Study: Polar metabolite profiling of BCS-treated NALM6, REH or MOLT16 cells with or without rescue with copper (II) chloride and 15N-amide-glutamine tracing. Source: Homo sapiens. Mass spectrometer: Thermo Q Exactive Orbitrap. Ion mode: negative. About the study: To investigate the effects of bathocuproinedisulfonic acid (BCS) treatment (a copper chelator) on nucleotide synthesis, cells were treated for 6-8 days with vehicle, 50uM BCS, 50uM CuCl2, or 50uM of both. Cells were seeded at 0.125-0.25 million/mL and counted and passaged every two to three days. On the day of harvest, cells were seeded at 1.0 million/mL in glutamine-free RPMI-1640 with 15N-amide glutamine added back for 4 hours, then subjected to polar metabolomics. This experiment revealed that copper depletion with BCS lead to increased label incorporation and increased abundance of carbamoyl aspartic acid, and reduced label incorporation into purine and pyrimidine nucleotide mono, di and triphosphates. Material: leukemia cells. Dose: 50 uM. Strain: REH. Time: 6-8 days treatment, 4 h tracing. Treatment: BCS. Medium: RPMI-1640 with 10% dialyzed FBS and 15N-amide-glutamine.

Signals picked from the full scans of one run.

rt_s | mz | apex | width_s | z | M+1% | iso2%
648 | 106.024 | 4.5e5 | 31 | - | - | -
648 | 161.047 | 3.9e5 | 16 | - | - | -
648 | 580.956 | 3.7e5 | 22 | 1 | 25 | -
648 | 96.978 | 2.8e5 | 361 | - | - | -
648 | 387.043 | 2.5e5 | 12 | - | - | -
648 | 193.036 | 2.0e5 | 19 | - | - | -
649 | 319.012 | 1.7e6 | 9 | 1 | 12 | 2
649 | 243.063 | 8.9e5 | 13 | 1 | 12 | -
649 | 362.006 | 6.8e5 | 10 | - | - | -
649 | 318.016 | 4.4e5 | 9 | - | - | -
649 | 247.027 | 2.0e5 | 9 | - | - | -
649 | 407.009 | 1.8e5 | 18 | - | - | -
649 | 275.022 | 3.4e5 | 9 | - | - | -
649 | 198.987 | 3.3e5 | 19 | - | - | -
649 | 453.090 | 2.8e5 | 21 | - | - | -
649 | 242.055 | 2.7e5 | 12 | - | - | -
649 | 168.992 | 1.9e5 | 15 | - | - | -
649 | 321.028 | 1.8e5 | 18 | - | - | -
649 | 203.002 | 1.8e5 | 12 | - | - | -
651 | 350.074 | 2.3e5 | 17 | - | - | -
651 | 305.033 | 1.6e5 | 12 | - | - | -
651 | 345.058 | 1.8e6 | 13 | - | - | -
651 | 396.971 | 3.3e5 | 6 | - | - | -
651 | 322.079 | 2.8e5 | 18 | - | - | -
651 | 236.042 | 2.7e5 | 11 | - | - | -
651 | 444.082 | 2.6e5 | 16 | 1 | 9 | -
651 | 266.982 | 2.6e5 | 10 | - | - | -
651 | 307.031 | 2.1e5 | 13 | - | - | -
651 | 166.056 | 1.9e5 | 35 | - | - | -
651 | 355.016 | 1.7e5 | 7 | - | - | -
652 | 273.074 | 2.1e6 | 13 | 1 | 10 | -
652 | 192.053 | 1.0e6 | 12 | - | - | -
652 | 213.053 | 2.3e5 | 13 | - | - | -
652 | 356.063 | 2.1e5 | 12 | - | - | -
652 | 290.037 | 2.0e5 | 15 | - | - | -
652 | 283.058 | 1.6e5 | 12 | - | - | -
654 | 365.037 | 1.5e6 | 12 | 1 | 15 | -
654 | 88.988 | 1.1e6 | 10 | - | - | -
654 | 359.007 | 3.1e5 | 12 | - | - | -
654 | 346.062 | 2.6e5 | 12 | 1 | 24 | -
654 | 381.032 | 2.4e5 | 12 | - | - | -
654 | 172.959 | 2.3e5 | 35 | - | - | -
654 | 351.021 | 2.1e5 | 9 | - | - | -
654 | 257.042 | 2.0e5 | 12 | - | - | -
655 | 465.089 | 8.9e5 | 12 | 1 | 22 | 3
655 | 289.034 | 2.2e6 | 15 | - | - | -
655 | 338.074 | 7.4e5 | 13 | - | - | -
655 | 78.959 | 2.1e5 | 21 | - | - | -
655 | 134.047 | 1.9e5 | 10 | - | - | -
655 | 198.006 | 1.6e5 | 21 | - | - | -
656 | 266.089 | 5.3e5 | 12 | 1 | 11 | -
657 | 170.995 | 1.0e6 | 12 | - | - | -
657 | 155.002 | 4.7e5 | 31 | - | - | -
657 | 380.065 | 3.6e5 | 15 | - | - | -
657 | 219.176 | 2.3e5 | 35 | - | - | -
657 | 237.026 | 2.1e5 | 20 | - | - | -
657 | 81.046 | 1.7e5 | 9 | - | - | -
658 | 389.018 | 6.5e5 | 9 | 1 | 14 | -
658 | 388.022 | 1.8e5 | 7 | - | - | -
658 | 553.081 | 1.6e5 | 19 | 1 | 43 | -
658 | 392.017 | 1.9e6 | 8 | - | - | -
658 | 118.016 | 3.6e5 | 13 | - | - | -
658 | 149.011 | 3.0e5 | 9 | - | - | -
658 | 114.021 | 1.6e5 | 35 | - | - | -
660 | 497.056 | 3.6e5 | 12 | 1 | 16 | -
660 | 71.014 | 3.0e5 | 6 | - | - | -
660 | 138.988 | 1.9e5 | 41 | - | - | -
660 | 146.011 | 1.9e5 | 9 | - | - | -
660 | 306.084 | 1.7e5 | 7 | - | - | -
660 | 336.058 | 1.7e5 | 17 | - | - | -
660 | 99.020 | 1.7e5 | 30 | - | - | -
661 | 365.084 | 1.9e6 | 15 | 1 | 13 | 2
661 | 135.025 | 8.0e5 | 7 | - | - | -
661 | 535.039 | 2.1e5 | 11 | - | - | -
663 | 379.033 | 1.5e6 | 33 | - | - | -
663 | 208.047 | 4.8e5 | 13 | - | - | -
663 | 282.519 | 4.1e5 | 13 | - | - | -
663 | 310.989 | 3.3e5 | 44 | - | - | -
663 | 396.971 | 3.1e5 | 28 | - | - | -
663 | 265.472 | 2.3e5 | 9 | - | - | -
663 | 421.998 | 2.1e5 | 9 | - | - | -
663 | 168.985 | 1.9e5 | 38 | - | - | -
663 | 226.997 | 1.8e5 | 4 | - | - | -
664 | 319.044 | 1.3e6 | 20 | - | - | -
664 | 134.049 | 5.8e5 | 21 | - | - | -
664 | 207.005 | 5.6e5 | 9 | - | - | -
664 | 207.025 | 5.3e5 | 15 | - | - | -
664 | 136.037 | 4.3e5 | 6 | - | - | -
664 | 264.974 | 4.2e5 | 14 | - | - | -
664 | 422.985 | 4.1e5 | 19 | - | - | -
664 | 452.994 | 3.5e5 | 16 | - | - | -
664 | 423.249 | 2.5e5 | 13 | - | - | -
664 | 206.937 | 2.5e5 | 10 | - | - | -
664 | 352.042 | 2.1e5 | 35 | - | - | -
664 | 101.004 | 2.0e5 | 19 | - | - | -
664 | 282.021 | 1.8e5 | 16 | - | - | -
664 | 86.001 | 1.7e5 | 6 | - | - | -
664 | 218.024 | 1.6e5 | 10 | - | - | -
665 | 573.107 | 2.1e5 | 13 | - | - | -
666 | 117.021 | 1.8e6 | 21 | - | - | -
666 | 565.049 | 1.6e6 | 12 | - | - | -
666 | 307.048 | 1.3e6 | 19 | 1 | 12 | -
666 | 426.023 | 9.7e5 | 13 | - | - | -
666 | 534.971 | 7.4e5 | 12 | 1 | 23 | -
666 | 392.904 | 5.8e5 | 16 | 1 | 13 | -
666 | 78.959 | 4.6e5 | 13 | - | - | -
666 | 647.005 | 4.1e5 | 10 | 1 | 22 | -
666 | 278.057 | 3.6e5 | 13 | - | - | -
666 | 86.025 | 3.3e5 | 46 | - | - | -
666 | 423.259 | 2.6e5 | 7 | - | - | -
666 | 582.077 | 1.7e5 | 8 | - | - | -
666 | 547.964 | 1.7e5 | 7 | - | - | -
667 | 332.063 | 6.5e5 | 15 | 1 | 20 | -
667 | 457.997 | 5.7e5 | 16 | - | - | -
667 | 273.026 | 3.1e5 | 18 | - | - | -
667 | 422.791 | 3.0e5 | 9 | - | - | -
667 | 264.473 | 2.1e6 | 13 | - | - | -
667 | 735.981 | 1.8e6 | 13 | 1 | 33 | 53
667 | 157.013 | 9.0e5 | 19 | - | - | -
667 | 76.970 | 6.6e5 | 139 | - | - | -
667 | 71.014 | 4.5e5 | 9 | - | - | -
667 | 368.484 | 3.4e5 | 7 | 2 | 27 | -
667 | 88.986 | 2.3e5 | 13 | - | - | -
668 | 506.992 | 1.4e6 | 15 | - | - | -
668 | 72.993 | 1.0e6 | 10 | - | - | -
668 | 438.983 | 7.1e5 | 10 | 1 | 10 | -
668 | 428.017 | 6.5e5 | 14 | - | - | -
668 | 350.042 | 5.5e5 | 29 | - | - | -
668 | 367.487 | 4.9e5 | 13 | 2 | 42 | -
668 | 527.067 | 4.7e5 | 13 | - | - | -
668 | 306.052 | 4.0e5 | 15 | - | - | -
668 | 89.006 | 3.3e5 | 15 | - | - | -
668 | 290.008 | 2.0e5 | 13 | - | - | -
668 | 568.051 | 1.8e5 | 13 | - | - | -
668 | 574.091 | 1.7e5 | 13 | - | - | -
668 | 76.012 | 1.6e5 | 10 | - | - | -
670 | 423.047 | 7.6e5 | 16 | - | - | -
670 | 416.041 | 6.9e5 | 18 | 1 | 32 | -
670 | 289.116 | 3.1e5 | 13 | - | - | -
670 | 545.970 | 2.3e5 | 19 | - | - | -
670 | 571.092 | 2.0e5 | 18 | - | - | -
670 | 363.069 | 2.2e6 | 25 | - | - | -
670 | 279.053 | 1.2e6 | 22 | 1 | 10 | -
670 | 325.071 | 1.1e6 | 25 | 1 | 18 | -
670 | 459.002 | 5.2e5 | 43 | - | - | -
670 | 530.955 | 4.8e5 | 16 | - | - | -
670 | 105.759 | 3.5e5 | 21 | - | - | -
670 | 480.023 | 3.4e5 | 12 | - | - | -
670 | 531.951 | 2.8e5 | 13 | - | - | -
670 | 380.036 | 2.7e5 | 15 | - | - | -
670 | 228.985 | 2.4e5 | 6 | - | - | -
670 | 101.005 | 2.1e5 | 19 | - | - | -
670 | 437.007 | 2.1e5 | 18 | - | - | -
670 | 207.094 | 1.9e5 | 15 | - | - | -
670 | 331.072 | 1.6e5 | 3 | - | - | -
671 | 423.070 | 2.4e5 | 22 | - | - | -
671 | 422.799 | 2.4e5 | 3 | - | - | -
671 | 320.048 | 1.6e5 | 16 | - | - | -
671 | 88.988 | 2.2e6 | 38 | - | - | -
671 | 423.000 | 6.7e5 | 23 | - | - | -
671 | 303.036 | 4.1e5 | 17 | - | - | -
671 | 242.177 | 3.0e5 | 496 | - | - | -
671 | 403.992 | 2.7e5 | 12 | - | - | -
671 | 266.052 | 2.2e5 | 11 | - | - | -
671 | 533.093 | 2.2e5 | 12 | - | - | -
671 | 185.113 | 1.8e5 | 96 | - | - | -
671 | 158.926 | 1.7e5 | 9 | - | - | -
671 | 307.068 | 1.6e5 | 16 | - | - | -
673 | 281.052 | 1.7e5 | 11 | - | - | -
673 | 111.011 | 2.1e6 | 41 | - | - | -
673 | 135.026 | 1.9e6 | 13 | - | - | -
673 | 364.073 | 4.2e5 | 18 | - | - | -
673 | 378.037 | 4.1e5 | 22 | - | - | -
673 | 211.002 | 2.9e5 | 13 | - | - | -
673 | 261.073 | 2.4e5 | 9 | - | - | -
673 | 424.056 | 2.3e5 | 7 | - | - | -
673 | 402.996 | 2.0e5 | 6 | - | - | -
674 | 96.970 | 9.9e5 | 12 | - | - | -
674 | 272.001 | 9.5e5 | 12 | 1 | 8 | -
674 | 308.979 | 7.9e5 | 13 | 1 | 9 | -
674 | 291.084 | 5.8e5 | 34 | 1 | 13 | -
674 | 176.021 | 3.1e5 | 10 | - | - | -
674 | 422.792 | 2.3e5 | 8 | - | - | -
675 | 323.077 | 2.7e5 | 23 | - | - | -
676 | 351.038 | 1.8e6 | 42 | - | - | -
676 | 134.990 | 8.7e5 | 9 | - | - | -
676 | 426.938 | 2.5e5 | 134 | - | - | -
676 | 385.093 | 2.0e5 | 23 | - | - | -
676 | 104.036 | 2.0e5 | 12 | - | - | -
676 | 424.056 | 1.7e5 | 4 | - | - | -
676 | 458.041 | 1.6e5 | 13 | - | - | -
676 | 99.020 | 1.6e5 | 457 | - | - | -
677 | 423.248 | 1.9e5 | 8 | - | - | -
679 | 259.023 | 5.0e5 | 12 | - | - | -
679 | 135.041 | 3.1e5 | 7 | - | - | -
679 | 177.005 | 2.4e5 | 16 | - | - | -
679 | 132.032 | 1.9e5 | 15 | - | - | -
680 | 363.038 | 6.7e5 | 19 | 1 | 16 | -
680 | 335.074 | 6.6e5 | 15 | 1 | 14 | -
680 | 368.009 | 5.1e5 | 14 | - | - | -
